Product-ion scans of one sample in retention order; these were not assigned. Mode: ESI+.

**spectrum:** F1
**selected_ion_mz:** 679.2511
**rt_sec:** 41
(367.1415 4.6)
(366.1407 28.3)
(365.1375 100.0)
(338.1102 13.6)
(337.1048 58.2)
//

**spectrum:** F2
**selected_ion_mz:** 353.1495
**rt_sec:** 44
(237.0651 93.8)
(220.0602 13.4)
(219.0548 100.0)
(209.0704 96.6)
(207.0550 40.8)
(191.0600 72.9)
(189.0432 32.9)
(173.0496 15.5)
(133.0175 14.3)
(131.0015 11.1)
//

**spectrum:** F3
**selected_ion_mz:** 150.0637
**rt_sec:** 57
(150.0634 4.6)
(106.0354 5.1)
(105.0362 100.0)
(105.0112 4.5)
(95.0495 39.8)
(77.0400 21.1)
//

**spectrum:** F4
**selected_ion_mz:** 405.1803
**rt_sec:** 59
(264.0856 6.1)
(263.0812 42.5)
(246.0724 6.6)
(245.0708 73.0)
(235.0858 39.1)
(227.0600 12.9)
(218.0788 7.9)
(217.0751 100.0)
(199.0646 36.0)
(181.0544 6.5)
//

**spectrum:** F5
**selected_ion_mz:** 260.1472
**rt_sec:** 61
(235.0845 13.3)
(217.0757 64.2)
(199.0655 27.3)
(180.0913 75.5)
(171.0860 100.0)
(162.0806 18.5)
(144.0631 16.2)
(127.0514 22.3)
(125.0960 18.3)
(118.0469 23.0)
//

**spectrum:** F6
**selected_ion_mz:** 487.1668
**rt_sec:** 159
(485.2072 1.8)
(304.0688 1.5)
(303.0735 5.0)
(302.0786 14.7)
(301.0755 100.0)
(241.1436 1.5)
(226.0313 2.9)
(210.0845 3.0)
(209.0808 44.1)
(146.0674 1.7)
//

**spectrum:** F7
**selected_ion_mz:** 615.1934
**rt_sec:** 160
(339.1432 1.6)
(339.1171 2.7)
(338.1111 19.1)
(337.1076 100.0)
(302.0795 1.1)
(301.0764 10.2)
//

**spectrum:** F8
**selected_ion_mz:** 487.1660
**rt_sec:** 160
(303.0756 6.8)
(302.0801 10.6)
(301.0766 100.0)
(299.1470 4.2)
(285.0738 4.9)
(241.1450 4.7)
(210.0801 4.1)
(209.0799 37.4)
(149.0598 5.2)
(105.0333 8.2)
//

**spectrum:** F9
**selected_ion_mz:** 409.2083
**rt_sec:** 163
(409.2081 99.7)
(407.1923 16.5)
(393.1998 5.8)
(392.1999 21.5)
(391.1979 100.0)
(105.0302 4.2)
//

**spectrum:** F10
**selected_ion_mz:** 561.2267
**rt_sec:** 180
(405.1470 5.2)
(389.1430 3.8)
(388.1396 18.6)
(387.1367 100.0)
(337.1072 4.9)
(250.0711 6.2)
(249.0670 74.7)
(232.0603 4.1)
(231.0565 39.1)
(213.0459 10.3)
//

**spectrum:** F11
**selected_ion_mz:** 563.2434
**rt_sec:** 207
(563.2416 6.2)
(337.1106 23.7)
(321.1161 6.0)
(320.1113 17.2)
(319.1095 100.0)
(301.1005 33.6)
(267.1584 9.7)
(263.0828 31.2)
(247.0969 36.3)
(245.0740 17.8)
//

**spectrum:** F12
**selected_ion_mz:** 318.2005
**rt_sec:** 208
(240.0870 9.0)
(193.0880 29.8)
(167.0748 10.0)
(167.0357 14.2)
(151.0688 8.7)
(150.0649 69.4)
(149.0620 100.0)
(106.0371 22.7)
(105.0336 50.4)
(99.0431 9.8)
//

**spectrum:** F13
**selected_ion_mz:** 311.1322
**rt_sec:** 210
(309.1718 18.5)
(263.0846 18.8)
(245.0718 34.5)
(227.0590 13.4)
(167.0748 6.0)
(149.0982 5.5)
(149.0612 100.0)
(123.0805 4.9)
(121.0312 7.9)
(105.0348 38.6)
//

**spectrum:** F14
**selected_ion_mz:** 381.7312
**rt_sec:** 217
(359.1885 35.6)
(277.0967 25.7)
(251.0840 50.0)
(231.0918 25.5)
(218.1025 23.9)
(183.0800 23.5)
(177.1155 42.2)
(133.0887 56.4)
(107.0505 31.0)
(89.0603 100.0)
//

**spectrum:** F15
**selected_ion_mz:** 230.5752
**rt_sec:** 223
(215.0260 46.3)
(197.0150 32.3)
(179.0041 17.8)
(160.9935 8.6)
(150.0650 9.2)
(149.0617 56.3)
(106.0382 9.1)
(105.0350 100.0)
(95.0499 10.1)
(77.0396 5.7)
//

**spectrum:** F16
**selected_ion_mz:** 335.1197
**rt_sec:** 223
(285.0685 52.7)
(267.0579 37.8)
(230.0736 100.0)
(215.0256 59.5)
(207.0570 16.3)
(197.0150 39.2)
(179.0042 23.2)
(163.0301 20.9)
(149.0615 20.7)
(105.0347 91.1)
//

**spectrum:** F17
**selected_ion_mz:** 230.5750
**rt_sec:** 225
(215.0259 60.2)
(197.0151 41.7)
(179.0045 24.8)
(160.9931 12.0)
(150.0654 8.3)
(149.0616 51.0)
(106.0384 9.6)
(105.0349 100.0)
(95.0503 10.7)
(77.0394 7.0)
//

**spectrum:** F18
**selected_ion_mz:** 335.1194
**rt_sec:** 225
(285.0685 55.4)
(267.0581 37.5)
(230.0736 86.5)
(215.0254 74.5)
(197.0147 44.1)
(181.0411 16.4)
(179.0044 20.0)
(163.0298 19.8)
(149.0614 26.1)
(105.0347 100.0)
//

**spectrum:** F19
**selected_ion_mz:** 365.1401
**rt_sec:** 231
(365.1409 100.0)
(349.2071 34.2)
(285.0645 21.2)
(267.0603 19.2)
(251.1280 84.4)
(215.0267 77.3)
(197.0141 69.5)
(179.0041 36.8)
(167.0715 19.8)
(105.0344 20.4)
//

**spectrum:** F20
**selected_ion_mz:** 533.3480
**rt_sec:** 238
(347.1718 9.0)
(233.0798 13.2)
(221.1390 18.8)
(177.1142 64.0)
(166.0921 9.1)
(144.0799 30.5)
(133.0875 100.0)
(102.0681 13.6)
(89.0605 67.2)
(80.0551 9.1)
//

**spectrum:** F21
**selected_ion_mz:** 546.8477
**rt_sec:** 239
(338.1133 17.4)
(337.1090 100.0)
(233.0809 15.0)
(177.1156 12.3)
(155.1011 4.0)
(144.0787 3.3)
(133.0873 27.6)
(124.0812 5.7)
(102.0694 6.6)
(89.0608 18.8)
//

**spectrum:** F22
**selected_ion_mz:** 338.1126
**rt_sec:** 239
(338.1116 99.3)
(336.1914 71.8)
(277.1008 60.0)
(275.0626 90.4)
(257.0506 56.8)
(215.0226 86.4)
(197.0165 100.0)
(178.9997 45.7)
(149.0986 70.7)
(105.0340 55.4)
//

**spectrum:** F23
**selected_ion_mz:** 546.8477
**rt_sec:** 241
(545.3032 1.5)
(339.1181 1.5)
(338.1122 18.9)
(337.1090 100.0)
(335.1904 2.3)
(234.0851 1.8)
(233.0815 12.7)
(133.0871 3.9)
(124.0826 1.4)
(89.0611 3.0)
//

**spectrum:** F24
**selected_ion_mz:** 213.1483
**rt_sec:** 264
(150.0637 5.4)
(149.0609 42.8)
(135.1171 2.1)
(133.1019 2.3)
(107.0861 1.9)
(106.0374 7.7)
(105.0344 100.0)
(95.0495 10.3)
(91.0551 2.2)
(77.0393 8.5)
//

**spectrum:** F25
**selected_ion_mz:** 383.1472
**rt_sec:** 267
(313.0970 15.4)
(309.1512 13.0)
(295.0907 16.7)
(253.0194 13.0)
(215.0248 100.0)
(198.1049 16.1)
(197.0141 56.3)
(179.0038 40.4)
(160.9908 13.4)
(105.0343 16.9)
//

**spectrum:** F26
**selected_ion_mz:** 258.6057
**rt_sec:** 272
(216.0284 4.7)
(215.0245 57.3)
(197.0138 35.5)
(179.0032 20.8)
(164.0795 4.4)
(163.0767 35.5)
(160.9925 9.5)
(106.0379 10.2)
(105.0341 100.0)
(95.0498 5.2)
//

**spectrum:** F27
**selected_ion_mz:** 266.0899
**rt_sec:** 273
(253.0184 31.2)
(212.9854 14.5)
(209.0287 34.9)
(191.0168 10.8)
(168.9958 33.6)
(163.0758 18.6)
(150.9852 84.2)
(148.9906 15.7)
(130.9795 18.5)
(105.0342 100.0)
//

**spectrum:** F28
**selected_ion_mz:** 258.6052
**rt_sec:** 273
(216.0285 6.8)
(215.0243 61.7)
(197.0136 40.3)
(179.0033 24.4)
(164.0799 5.0)
(163.0762 30.2)
(160.9920 10.5)
(106.0376 8.3)
(105.0340 100.0)
(95.0495 5.1)
//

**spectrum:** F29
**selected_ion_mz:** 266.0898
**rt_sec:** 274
(253.0171 30.1)
(212.9864 18.5)
(209.0273 34.1)
(191.0159 13.3)
(168.9952 28.9)
(163.0782 11.6)
(150.9853 68.5)
(148.9898 20.5)
(105.0341 100.0)
(95.0482 12.6)
//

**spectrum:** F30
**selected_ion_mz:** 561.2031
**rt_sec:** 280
(342.0952 12.9)
(341.0927 66.4)
(324.0873 17.8)
(323.0825 100.0)
(313.0979 57.3)
(295.0860 52.3)
(261.1123 14.9)
(215.0229 43.3)
(197.0139 26.4)
(179.0024 13.4)
//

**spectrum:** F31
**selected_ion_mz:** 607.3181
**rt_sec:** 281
(607.3218 6.3)
(388.2110 17.9)
(387.2074 100.0)
(370.2002 7.0)
(369.1981 40.6)
(366.1407 11.1)
(365.1383 7.6)
(351.1848 9.5)
(287.1168 6.5)
(247.0867 5.6)
//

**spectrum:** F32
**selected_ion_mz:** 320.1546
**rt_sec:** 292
(267.0915 37.0)
(251.0963 23.9)
(249.0797 19.1)
(233.0847 8.9)
(231.0692 8.4)
(188.0779 27.4)
(179.0729 23.3)
(170.0678 51.8)
(133.0655 8.3)
(107.0491 100.0)
//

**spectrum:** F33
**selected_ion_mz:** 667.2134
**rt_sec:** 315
(609.2489 35.3)
(549.2286 13.5)
(489.2085 8.1)
(354.1010 14.5)
(353.0989 97.3)
(338.1072 22.6)
(337.1038 100.0)
(335.2168 12.0)
(335.1832 6.9)
(227.1424 14.1)
//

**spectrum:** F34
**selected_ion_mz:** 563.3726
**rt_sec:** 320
(563.3726 100.0)
(561.3381 9.4)
(369.1957 1.9)
(337.1032 1.4)
(327.0762 1.5)
(323.1796 4.7)
(323.0806 1.4)
(313.0921 1.5)
(261.1075 4.8)
(227.1284 3.4)
//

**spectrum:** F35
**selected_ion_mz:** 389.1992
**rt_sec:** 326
(321.1218 48.4)
(265.0595 48.2)
(237.0632 64.6)
(219.0529 56.0)
(210.0649 34.9)
(182.0314 45.3)
(163.0065 70.9)
(154.0016 54.5)
(149.0096 41.6)
(140.0043 100.0)
//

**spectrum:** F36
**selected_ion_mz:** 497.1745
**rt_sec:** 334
(497.1726 100.0)
(382.0939 2.8)
(381.0910 14.8)
(303.0287 4.9)
(285.0637 6.0)
(267.0512 4.3)
(261.1081 44.1)
(233.0763 19.9)
(179.0002 3.7)
(105.0285 3.8)
//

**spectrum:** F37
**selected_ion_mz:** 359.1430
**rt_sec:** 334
(359.1417 54.4)
(357.2669 6.5)
(357.2108 7.1)
(237.1077 10.4)
(215.0236 6.5)
(164.0772 19.2)
(163.0734 100.0)
(149.0577 8.3)
(105.0320 79.0)
(95.0487 6.5)
//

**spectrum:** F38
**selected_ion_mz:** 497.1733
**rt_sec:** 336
(497.1720 100.0)
(495.2841 3.7)
(303.0277 3.5)
(285.0625 5.5)
(277.0641 13.5)
(267.0534 3.9)
(262.1103 4.4)
(261.1080 41.9)
(129.0496 4.3)
(105.0318 4.8)
//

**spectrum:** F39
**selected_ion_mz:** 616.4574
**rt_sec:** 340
(540.0015 60.7)
(477.9870 34.1)
(381.1284 29.6)
(379.1108 71.8)
(338.1029 32.3)
(337.1013 100.0)
(303.1153 74.2)
(261.1069 92.5)
(149.0585 32.8)
(117.0885 41.8)
//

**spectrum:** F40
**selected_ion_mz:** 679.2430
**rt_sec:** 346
(677.4373 4.3)
(383.1733 4.0)
(369.1882 4.9)
(367.1574 4.3)
(366.1351 25.6)
(365.1912 4.2)
(365.1322 100.0)
(338.1042 8.3)
(337.2305 4.3)
(337.1018 56.6)
//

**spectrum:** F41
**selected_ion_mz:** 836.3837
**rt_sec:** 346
(782.3159 12.6)
(781.3160 100.0)
(721.2954 40.8)
(661.2814 17.1)
(579.2719 13.8)
(459.2294 13.4)
(399.2110 28.0)
(339.1909 55.1)
(279.1718 37.6)
(221.1306 14.0)
//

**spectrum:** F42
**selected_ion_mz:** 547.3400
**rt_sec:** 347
(547.3409 100.0)
(545.3484 16.1)
(545.2918 6.9)
(339.1089 2.8)
(338.1044 22.3)
(337.1006 92.9)
(335.2159 5.1)
(261.1042 7.9)
(233.0771 13.2)
(149.0573 3.0)
//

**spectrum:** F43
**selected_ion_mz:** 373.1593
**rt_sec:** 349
(373.1608 14.3)
(371.2707 16.7)
(269.2649 28.7)
(268.2613 100.0)
(227.1259 5.4)
(215.0240 6.5)
(179.0675 10.0)
(149.0585 14.2)
(121.0267 15.4)
(105.0324 11.1)
//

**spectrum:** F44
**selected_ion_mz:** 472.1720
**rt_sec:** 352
(262.1101 18.0)
(261.1081 100.0)
(233.0751 28.8)
(159.0429 10.0)
(153.0047 9.7)
(149.0583 17.2)
(131.0831 16.7)
(105.0349 10.5)
(98.9734 15.8)
(95.0484 11.1)
//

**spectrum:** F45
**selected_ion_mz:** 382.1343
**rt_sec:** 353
(382.1301 86.9)
(335.1422 18.2)
(243.0963 21.3)
(215.0217 15.6)
(213.0353 100.0)
(197.0088 16.4)
(195.0036 76.1)
(178.9958 14.3)
(176.9929 53.6)
(121.0241 13.3)
//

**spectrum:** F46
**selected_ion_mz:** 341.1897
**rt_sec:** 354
(341.1901 52.3)
(339.1004 4.8)
(285.1267 6.8)
(269.1345 6.2)
(259.1667 4.7)
(215.0210 6.1)
(164.0774 11.9)
(163.0741 94.4)
(106.0360 8.7)
(105.0317 100.0)
//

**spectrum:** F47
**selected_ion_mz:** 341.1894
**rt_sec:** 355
(341.1906 71.1)
(285.1267 12.6)
(269.1325 4.5)
(164.0754 5.0)
(163.0734 90.5)
(107.0832 4.0)
(106.0354 6.1)
(105.0317 100.0)
(95.0834 4.3)
(95.0490 4.5)
//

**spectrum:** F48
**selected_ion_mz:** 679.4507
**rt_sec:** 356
(679.4521 100.0)
(367.2053 2.6)
(367.1523 3.9)
(366.1348 10.2)
(365.1320 44.5)
(364.1177 2.7)
(363.1156 7.3)
(338.1035 4.1)
(337.1016 15.6)
(335.2142 3.0)
//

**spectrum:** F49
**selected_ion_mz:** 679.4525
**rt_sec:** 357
(679.4525 100.0)
(677.4243 2.1)
(367.2064 4.9)
(366.1347 7.0)
(365.2229 1.2)
(365.1322 20.3)
(363.1178 3.8)
(338.1062 3.5)
(337.1014 11.5)
(335.2173 1.9)
//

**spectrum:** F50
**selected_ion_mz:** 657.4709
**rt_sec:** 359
(620.2233 22.8)
(619.2179 100.0)
(469.0410 56.2)
(340.1107 48.6)
(339.1077 85.9)
(338.1040 71.7)
(337.1011 62.5)
(227.1268 33.4)
(175.1315 30.1)
(117.0893 35.6)
//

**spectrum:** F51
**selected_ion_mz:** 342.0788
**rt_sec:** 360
(283.0228 21.4)
(238.9974 19.5)
(230.9920 7.5)
(212.9822 18.4)
(195.0081 10.5)
(168.9925 10.3)
(150.9821 21.3)
(149.0581 69.4)
(106.0355 7.4)
(105.0321 100.0)
//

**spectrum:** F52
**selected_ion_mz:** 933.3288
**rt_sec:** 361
(638.2307 3.8)
(637.2273 10.6)
(623.2120 1.6)
(622.2197 2.4)
(621.2187 10.6)
(620.2200 36.0)
(619.2172 100.0)
(470.0452 1.6)
(469.0415 8.0)
(451.0322 1.6)
//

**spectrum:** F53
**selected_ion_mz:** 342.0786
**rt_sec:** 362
(283.0229 26.4)
(238.9977 23.5)
(212.9815 18.1)
(195.0076 11.7)
(168.9923 9.8)
(163.0729 6.5)
(150.9818 20.6)
(149.0578 66.1)
(106.0357 8.8)
(105.0319 100.0)
//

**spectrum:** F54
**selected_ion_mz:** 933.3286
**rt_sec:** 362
(638.2307 3.8)
(637.2270 10.8)
(623.2110 1.4)
(622.2212 2.3)
(621.2181 10.8)
(620.2205 35.4)
(619.2169 100.0)
(470.0439 1.8)
(469.0415 8.6)
(451.0318 1.8)
//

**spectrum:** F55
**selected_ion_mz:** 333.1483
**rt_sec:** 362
(215.0202 4.9)
(197.0100 3.0)
(178.9998 2.0)
(150.0613 10.9)
(149.0579 100.0)
(106.0356 2.4)
(105.0320 30.9)
//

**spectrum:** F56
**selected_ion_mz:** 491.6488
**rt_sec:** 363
(475.0997 30.4)
(389.0855 9.8)
(371.0756 13.8)
(335.0949 12.5)
(334.0922 100.0)
(285.0610 10.7)
(215.0199 12.2)
(197.0094 8.6)
(149.0576 69.4)
(105.0317 47.4)
//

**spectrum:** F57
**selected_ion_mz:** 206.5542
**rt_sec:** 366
(197.0105 36.6)
(187.0013 4.7)
(178.9994 31.1)
(168.9937 7.3)
(160.9882 10.3)
(150.9812 14.9)
(115.0059 4.4)
(105.0318 100.0)
(95.0478 19.4)
(77.0370 13.3)
//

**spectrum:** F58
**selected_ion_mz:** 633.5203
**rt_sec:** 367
(338.1034 5.5)
(337.1003 15.9)
(299.2549 17.3)
(282.2472 5.4)
(281.2432 26.9)
(279.2269 5.6)
(263.2339 18.7)
(245.2233 11.3)
(150.0614 8.9)
(149.0572 100.0)
//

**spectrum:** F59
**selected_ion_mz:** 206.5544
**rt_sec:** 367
(198.0144 8.0)
(197.0096 67.1)
(178.9998 37.7)
(168.9923 11.5)
(160.9885 15.7)
(150.9832 27.3)
(106.0406 7.9)
(105.0328 100.0)
(95.0477 18.8)
(77.0362 21.2)
//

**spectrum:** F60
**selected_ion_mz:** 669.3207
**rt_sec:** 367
(669.3212 15.3)
(392.2349 6.8)
(391.2307 30.4)
(374.2238 19.8)
(373.2213 100.0)
(371.2040 9.8)
(355.2100 10.5)
(353.0695 4.4)
(337.1012 7.9)
(149.0568 3.6)
//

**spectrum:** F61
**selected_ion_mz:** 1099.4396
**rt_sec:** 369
(1099.4401 100.0)
(1041.4310 2.4)
(1040.4215 7.5)
(1039.4187 13.7)
(980.4049 2.3)
(979.4003 4.1)
(919.3832 1.2)
(538.2856 1.3)
(537.2739 1.2)
(477.2527 0.9)
//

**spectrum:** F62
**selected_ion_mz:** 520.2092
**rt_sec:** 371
(337.1230 4.7)
(333.0882 1.2)
(271.0682 2.9)
(194.0878 1.2)
(193.0822 7.5)
(184.0711 10.3)
(150.0604 10.5)
(149.0571 100.0)
(105.0310 10.9)
(99.0417 2.6)
//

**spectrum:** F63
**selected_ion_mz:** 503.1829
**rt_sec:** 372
(337.1226 2.1)
(282.0790 3.6)
(193.0833 4.0)
(150.0608 10.9)
(149.0571 100.0)
(105.0311 12.3)
(99.0424 3.0)
//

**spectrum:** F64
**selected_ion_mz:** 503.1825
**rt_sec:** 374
(501.3225 12.4)
(389.1964 5.5)
(373.2185 8.8)
(371.1818 5.3)
(282.0801 11.2)
(261.0996 6.7)
(163.0725 11.7)
(150.0600 11.3)
(149.0572 100.0)
(105.0319 20.5)
//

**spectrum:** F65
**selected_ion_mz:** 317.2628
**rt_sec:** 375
(151.0621 1.1)
(150.0602 10.9)
(149.0570 100.0)
(109.0976 1.1)
(106.0347 3.0)
(105.0315 38.3)
(81.0689 1.1)
//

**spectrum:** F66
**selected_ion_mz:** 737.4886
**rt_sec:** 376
(737.4895 100.0)
(735.4659 1.2)
(735.4290 1.2)
(735.3122 2.6)
(734.3073 5.2)
(675.2925 1.0)
(674.2887 2.8)
(337.0987 1.2)
(227.1262 0.8)
(149.0558 0.7)
//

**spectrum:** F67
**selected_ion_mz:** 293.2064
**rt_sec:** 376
(293.2061 55.2)
(215.0196 29.5)
(197.0106 20.2)
(178.9989 20.7)
(165.1220 8.7)
(151.1085 100.0)
(131.0845 9.9)
(105.0317 18.1)
(95.0459 17.9)
(81.0303 10.4)
//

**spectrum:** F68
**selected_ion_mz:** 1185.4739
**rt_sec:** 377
(1185.4727 100.0)
(1127.4562 2.6)
(1126.4558 7.6)
(1125.4512 14.0)
(1066.4388 1.9)
(1065.4352 2.6)
(1005.4136 1.2)
(623.3109 1.1)
(444.2516 1.0)
(383.2289 1.1)
//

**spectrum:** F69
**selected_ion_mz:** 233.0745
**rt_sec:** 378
(215.0201 5.0)
(192.9967 10.4)
(174.9882 7.4)
(156.9811 7.0)
(146.9949 7.5)
(110.9742 7.8)
(105.0334 5.1)
(102.0255 6.4)
(101.0209 100.0)
(73.0281 20.5)
//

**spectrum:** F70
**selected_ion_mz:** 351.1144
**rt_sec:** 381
(351.1137 100.0)
(329.1979 6.6)
(311.1895 4.5)
(233.0746 3.6)
(215.0240 6.9)
(197.0076 3.8)
(149.0584 9.2)
(105.0669 4.0)
(105.0313 10.9)
(77.0377 3.4)
//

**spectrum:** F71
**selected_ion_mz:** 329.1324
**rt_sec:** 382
(253.0105 1.1)
(215.0186 1.4)
(164.0755 7.6)
(163.0722 79.1)
(150.0594 6.0)
(149.0570 100.0)
(120.0505 3.4)
(119.0467 47.6)
(105.0312 29.2)
(91.0520 3.2)
//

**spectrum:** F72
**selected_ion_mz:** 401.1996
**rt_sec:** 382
(401.1987 100.0)
(399.3029 4.4)
(346.1438 8.6)
(345.1376 35.9)
(289.0766 8.7)
(271.0682 5.5)
(215.0185 6.2)
(197.0069 4.0)
(149.0564 17.6)
(105.0300 7.3)
//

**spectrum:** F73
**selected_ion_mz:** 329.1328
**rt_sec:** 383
(164.0766 5.8)
(163.0720 64.2)
(150.0593 7.4)
(149.0569 100.0)
(120.0506 4.6)
(119.0471 42.8)
(109.0623 1.2)
(106.0350 2.0)
(105.0314 32.0)
(91.0523 4.6)
//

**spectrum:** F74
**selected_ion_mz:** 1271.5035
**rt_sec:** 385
(1271.5079 100.0)
(1214.4990 0.8)
(1213.4967 3.2)
(1212.4973 6.8)
(1211.4872 12.2)
(1152.4771 2.3)
(1151.4642 3.2)
(710.3497 0.9)
(650.3282 0.8)
(530.2877 0.9)
//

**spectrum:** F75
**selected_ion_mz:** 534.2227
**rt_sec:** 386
(531.3564 1.1)
(351.1379 3.1)
(347.1013 1.6)
(278.0780 1.2)
(194.0862 1.7)
(193.0826 10.0)
(150.0600 10.5)
(149.0569 100.0)
(113.0568 2.9)
(105.0308 7.6)
//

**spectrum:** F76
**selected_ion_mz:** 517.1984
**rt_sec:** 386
(351.1370 2.5)
(193.0832 6.3)
(150.0601 10.7)
(149.0570 100.0)
(113.0568 2.7)
(105.0313 11.6)
//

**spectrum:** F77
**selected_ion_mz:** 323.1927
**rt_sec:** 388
(211.0691 3.7)
(155.0078 13.9)
(138.0001 3.1)
(136.9970 100.0)
(109.0024 11.9)
//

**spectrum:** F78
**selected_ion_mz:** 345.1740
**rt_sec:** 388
(345.1740 100.0)
(290.1158 6.3)
(289.1121 45.9)
(233.0502 14.9)
(228.9755 1.9)
(215.0420 10.3)
(164.0758 3.3)
(163.0720 31.5)
(106.0334 3.3)
(105.0311 41.4)
//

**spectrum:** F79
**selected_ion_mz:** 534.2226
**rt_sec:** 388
(417.1434 1.4)
(351.1376 3.0)
(193.0829 8.4)
(150.0600 11.7)
(149.0568 100.0)
(113.0573 2.5)
(105.0312 8.6)
//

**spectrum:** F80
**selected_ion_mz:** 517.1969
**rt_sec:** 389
(515.3200 1.1)
(515.2858 1.0)
(351.1375 2.1)
(233.0752 4.0)
(193.0814 5.4)
(150.0602 10.1)
(149.0567 100.0)
(113.0569 2.5)
(106.0352 1.5)
(105.0310 11.0)
//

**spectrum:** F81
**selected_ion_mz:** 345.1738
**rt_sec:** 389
(345.1753 64.7)
(290.1188 4.8)
(289.1120 31.3)
(233.0509 9.7)
(215.0412 6.5)
(164.0756 12.4)
(163.0728 61.8)
(158.9780 3.3)
(106.0354 6.3)
(105.0311 100.0)
//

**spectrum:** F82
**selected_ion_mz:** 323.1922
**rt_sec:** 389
(215.0191 1.1)
(211.0709 2.1)
(197.0107 1.5)
(155.0069 14.3)
(138.0019 2.9)
(136.9971 100.0)
(109.0027 10.6)
(105.0310 1.7)
//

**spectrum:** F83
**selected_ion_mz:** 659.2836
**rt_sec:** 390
(385.1832 2.3)
(365.1290 2.1)
(347.1552 4.5)
(346.1760 14.5)
(345.1741 100.0)
(338.1030 2.4)
(337.0981 17.8)
(335.2120 2.2)
(289.1172 5.5)
(133.0828 2.6)
//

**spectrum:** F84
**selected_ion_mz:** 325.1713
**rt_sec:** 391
(215.0194 5.4)
(213.0490 6.3)
(197.0098 2.7)
(174.9958 2.6)
(156.9869 100.0)
(149.0572 2.7)
(138.9761 60.9)
(136.9972 11.0)
(110.9815 16.8)
(98.9821 33.3)
//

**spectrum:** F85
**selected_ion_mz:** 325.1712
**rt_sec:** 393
(215.0175 5.2)
(213.0486 5.1)
(174.9972 4.3)
(156.9867 100.0)
(138.9765 68.7)
(136.9963 9.5)
(116.9914 3.7)
(110.9817 20.1)
(105.0318 4.6)
(98.9820 43.5)
//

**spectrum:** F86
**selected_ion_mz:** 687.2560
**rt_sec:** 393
(477.1874 14.7)
(447.1772 15.8)
(417.1687 18.7)
(387.6567 14.4)
(387.1625 14.4)
(365.1285 37.9)
(357.1441 12.7)
(347.1532 100.0)
(327.1343 15.1)
(291.0913 13.5)
//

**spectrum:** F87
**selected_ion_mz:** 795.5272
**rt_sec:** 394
(795.5267 100.0)
(793.9651 0.8)
(793.4599 1.4)
(792.5786 0.7)
(792.4639 0.7)
(525.2739 0.7)
(365.1292 0.9)
(339.2817 1.2)
(337.0941 0.7)
(227.1302 0.7)
//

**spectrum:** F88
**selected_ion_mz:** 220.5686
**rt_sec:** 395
(215.0187 100.0)
(197.0073 68.4)
(178.9976 39.6)
(168.9910 25.7)
(160.9897 17.1)
(150.9803 60.5)
(106.0333 11.1)
(105.0317 98.1)
(95.0476 20.4)
(77.0374 9.7)
//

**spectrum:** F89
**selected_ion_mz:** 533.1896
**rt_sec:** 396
(521.1374 11.6)
(504.1300 31.1)
(503.1266 97.7)
(399.1031 10.2)
(363.1233 9.9)
(362.1200 78.6)
(215.0181 13.0)
(164.0750 8.3)
(163.0718 72.0)
(105.0309 100.0)
//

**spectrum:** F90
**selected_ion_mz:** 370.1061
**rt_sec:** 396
(253.0101 17.9)
(212.9802 4.2)
(209.0216 10.4)
(168.9913 3.7)
(164.0768 3.8)
(163.0725 36.9)
(150.9812 7.0)
(106.0338 6.9)
(105.0310 100.0)
(95.0457 4.3)
//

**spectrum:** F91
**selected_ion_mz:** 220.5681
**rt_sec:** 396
(215.0184 100.0)
(197.0087 56.6)
(178.9985 32.9)
(168.9912 21.8)
(160.9867 13.7)
(150.9814 60.6)
(148.9854 7.1)
(105.0320 87.0)
(95.0435 8.2)
(77.0350 11.6)
//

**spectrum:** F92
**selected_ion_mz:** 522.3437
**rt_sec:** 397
(503.1275 7.5)
(493.1050 4.7)
(487.1513 5.0)
(475.0959 7.4)
(348.1054 8.3)
(185.0723 5.9)
(184.0694 100.0)
(163.0718 17.1)
(124.9975 5.0)
(105.0303 22.7)
//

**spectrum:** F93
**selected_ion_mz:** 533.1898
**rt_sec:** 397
(521.1348 10.7)
(504.1317 25.8)
(503.1262 85.0)
(399.1024 12.6)
(362.1193 57.3)
(215.0183 15.3)
(197.0088 9.5)
(163.0719 73.7)
(106.0345 9.5)
(105.0309 100.0)
//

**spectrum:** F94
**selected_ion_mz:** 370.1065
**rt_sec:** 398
(254.0168 4.3)
(253.0084 15.0)
(212.9829 4.3)
(209.0207 9.6)
(164.0757 3.7)
(163.0714 30.0)
(150.9808 7.6)
(106.0351 5.7)
(105.0306 100.0)
(77.0364 4.5)
//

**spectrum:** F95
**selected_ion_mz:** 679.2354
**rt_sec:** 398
(677.3921 1.9)
(676.8876 5.1)
(676.3912 4.9)
(367.1352 1.9)
(366.1318 13.7)
(365.1282 62.6)
(339.1022 2.3)
(338.1006 21.3)
(337.0976 100.0)
(335.2125 2.1)
//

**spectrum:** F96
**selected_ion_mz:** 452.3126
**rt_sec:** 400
(317.1892 24.6)
(255.1547 9.8)
(217.1028 18.3)
(173.0780 14.9)
(163.1303 36.4)
(157.0824 20.7)
(155.0671 100.0)
(145.1190 24.8)
(111.0415 12.3)
(89.0573 19.7)
//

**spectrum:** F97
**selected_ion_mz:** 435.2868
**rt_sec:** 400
(317.1897 10.2)
(217.1049 8.8)
(173.0779 17.4)
(163.1296 18.8)
(157.0825 20.0)
(156.0713 5.5)
(155.0672 100.0)
(145.1195 11.2)
(111.0414 13.1)
(89.0580 17.5)
//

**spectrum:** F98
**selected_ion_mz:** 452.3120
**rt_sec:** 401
(317.1889 22.6)
(255.1541 11.9)
(217.1019 16.7)
(173.0774 18.8)
(163.1299 44.7)
(157.0827 30.2)
(155.0669 100.0)
(145.1193 31.3)
(111.0415 13.1)
(89.0573 23.3)
//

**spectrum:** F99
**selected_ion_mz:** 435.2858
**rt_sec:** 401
(217.1040 12.1)
(173.0775 12.4)
(163.1292 17.8)
(157.0819 18.8)
(156.0709 7.6)
(155.0670 100.0)
(145.1195 12.8)
(111.0410 19.8)
(107.0678 7.0)
(89.0565 18.6)
//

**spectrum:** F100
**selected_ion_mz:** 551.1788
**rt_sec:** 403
(333.0878 1.7)
(193.0818 6.7)
(164.0769 1.1)
(163.0720 6.2)
(150.0596 10.8)
(149.0564 100.0)
(105.0304 12.6)
//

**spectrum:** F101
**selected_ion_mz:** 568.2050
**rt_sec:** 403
(381.0844 1.9)
(362.1205 1.6)
(233.0710 1.8)
(227.1704 6.0)
(199.1757 3.5)
(193.0831 6.3)
(163.0699 1.7)
(150.0586 8.6)
(149.0567 100.0)
(105.0309 11.4)
//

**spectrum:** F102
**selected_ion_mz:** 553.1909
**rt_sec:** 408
(553.1920 100.0)
(432.1647 3.0)
(431.1584 16.2)
(414.0648 2.4)
(334.0916 3.9)
(333.0872 26.5)
(163.0720 10.7)
(149.0570 6.1)
(106.0464 5.4)
(105.0308 8.9)
//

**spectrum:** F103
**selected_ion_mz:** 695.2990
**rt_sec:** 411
(693.4521 31.3)
(677.2896 49.1)
(353.1658 100.0)
(335.1567 37.6)
(311.0466 27.4)
(247.1990 24.3)
(177.1069 24.9)
(163.0704 77.2)
(133.0822 35.7)
(89.0564 20.7)
//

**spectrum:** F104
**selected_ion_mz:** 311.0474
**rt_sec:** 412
(215.0165 18.4)
(212.9783 9.5)
(209.0186 5.5)
(197.0097 6.4)
(150.9798 6.8)
(149.0549 100.0)
(121.0978 6.2)
(105.0294 45.6)
(95.0826 4.7)
(95.0462 5.8)
//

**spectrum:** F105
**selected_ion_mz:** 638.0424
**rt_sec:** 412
(451.2149 32.6)
(407.1890 28.8)
(337.1914 38.4)
(291.2208 32.7)
(247.1963 53.6)
(177.1057 49.1)
(144.0716 29.5)
(133.0809 100.0)
(121.0596 29.4)
(89.0565 70.8)
//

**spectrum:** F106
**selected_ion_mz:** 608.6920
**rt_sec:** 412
(451.2137 36.5)
(407.1898 25.7)
(291.2214 30.0)
(247.1972 58.1)
(177.1063 49.4)
(166.0848 24.3)
(144.0722 32.7)
(133.0810 100.0)
(121.0600 33.0)
(89.0565 61.5)
//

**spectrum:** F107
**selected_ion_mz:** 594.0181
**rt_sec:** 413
(451.2138 36.8)
(407.1887 27.2)
(291.2219 36.6)
(247.1973 46.7)
(177.1055 53.2)
(144.0714 27.9)
(133.0807 100.0)
(124.0757 25.0)
(121.0600 37.3)
(89.0561 66.0)
//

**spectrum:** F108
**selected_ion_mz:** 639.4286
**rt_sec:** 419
(637.3981 34.3)
(636.8956 64.0)
(636.3945 100.0)
(291.2411 32.6)
(247.2132 52.4)
(177.1179 35.7)
(165.0962 21.0)
(133.0899 86.3)
(121.0681 36.9)
(89.0619 41.9)
//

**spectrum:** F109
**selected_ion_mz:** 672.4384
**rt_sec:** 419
(495.2708 19.8)
(451.2440 33.1)
(407.2166 28.9)
(291.2410 46.8)
(247.2137 63.0)
(177.1174 46.9)
(144.0816 21.2)
(133.0899 100.0)
(121.0684 27.0)
(89.0623 64.0)
//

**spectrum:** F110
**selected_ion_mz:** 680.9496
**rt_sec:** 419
(451.2434 22.0)
(291.2412 49.1)
(247.2130 61.9)
(177.1174 51.3)
(166.0958 20.2)
(165.0957 19.2)
(144.0814 25.7)
(133.0898 100.0)
(121.0681 37.2)
(89.0620 63.1)
//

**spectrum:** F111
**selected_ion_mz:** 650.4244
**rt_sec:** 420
(495.2699 24.5)
(451.2445 40.9)
(407.2156 32.2)
(291.2402 52.9)
(247.2132 79.0)
(177.1173 52.2)
(144.0816 26.0)
(133.0897 100.0)
(121.0681 36.5)
(89.0620 65.7)
//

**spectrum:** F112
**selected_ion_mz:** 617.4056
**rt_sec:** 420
(615.3823 32.0)
(614.8810 65.5)
(614.3788 100.0)
(291.2403 21.6)
(247.2128 38.5)
(177.1180 24.5)
(165.0954 13.3)
(133.0896 59.8)
(121.0680 31.7)
(89.0621 36.3)
//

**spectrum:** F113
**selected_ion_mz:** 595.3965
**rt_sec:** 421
(593.3680 36.2)
(592.8674 64.7)
(592.3654 100.0)
(291.2405 15.4)
(247.2133 36.2)
(177.1169 21.7)
(165.0962 13.2)
(133.0894 51.6)
(121.0678 31.1)
(89.0617 30.7)
//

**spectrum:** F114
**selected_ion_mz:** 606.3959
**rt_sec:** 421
(495.2715 31.6)
(451.2431 51.9)
(407.2158 40.9)
(291.2405 60.9)
(247.2132 89.3)
(177.1178 52.6)
(147.0847 30.4)
(133.0895 100.0)
(121.0680 50.8)
(89.0620 82.6)
//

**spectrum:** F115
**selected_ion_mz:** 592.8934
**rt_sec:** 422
(451.2450 23.7)
(407.2151 24.5)
(291.2406 49.6)
(247.2127 71.0)
(177.1175 50.4)
(165.0955 27.8)
(147.0846 24.9)
(133.0895 100.0)
(121.0678 56.3)
(89.0619 74.4)
//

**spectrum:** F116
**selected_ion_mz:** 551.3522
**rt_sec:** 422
(551.3468 100.0)
(549.3397 8.9)
(548.8392 18.3)
(548.3381 24.1)
(407.2154 3.5)
(247.2133 7.4)
(177.1177 4.3)
(133.0896 10.5)
(121.0682 10.2)
(89.0616 7.5)
//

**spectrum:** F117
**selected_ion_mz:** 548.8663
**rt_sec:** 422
(451.2423 30.2)
(291.2412 38.3)
(247.2130 81.6)
(177.1173 48.3)
(165.0950 26.4)
(149.0640 34.3)
(147.0853 28.4)
(133.0895 100.0)
(121.0679 74.0)
(89.0621 73.1)
//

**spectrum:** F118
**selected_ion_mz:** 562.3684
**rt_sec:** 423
(451.2427 43.4)
(407.2165 41.3)
(291.2395 46.9)
(247.2131 73.6)
(177.1179 47.5)
(163.0801 75.8)
(149.0633 75.2)
(133.0895 100.0)
(121.0678 71.4)
(89.0620 64.7)
//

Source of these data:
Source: Homo sapiens
Mass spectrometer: maXis
Preparation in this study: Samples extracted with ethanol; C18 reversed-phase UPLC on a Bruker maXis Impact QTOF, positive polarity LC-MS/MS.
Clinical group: healthy late preterm infant
Method: C18 RP-UPLC maXis Impact positive mode
Material: oral cavity swab
Accession: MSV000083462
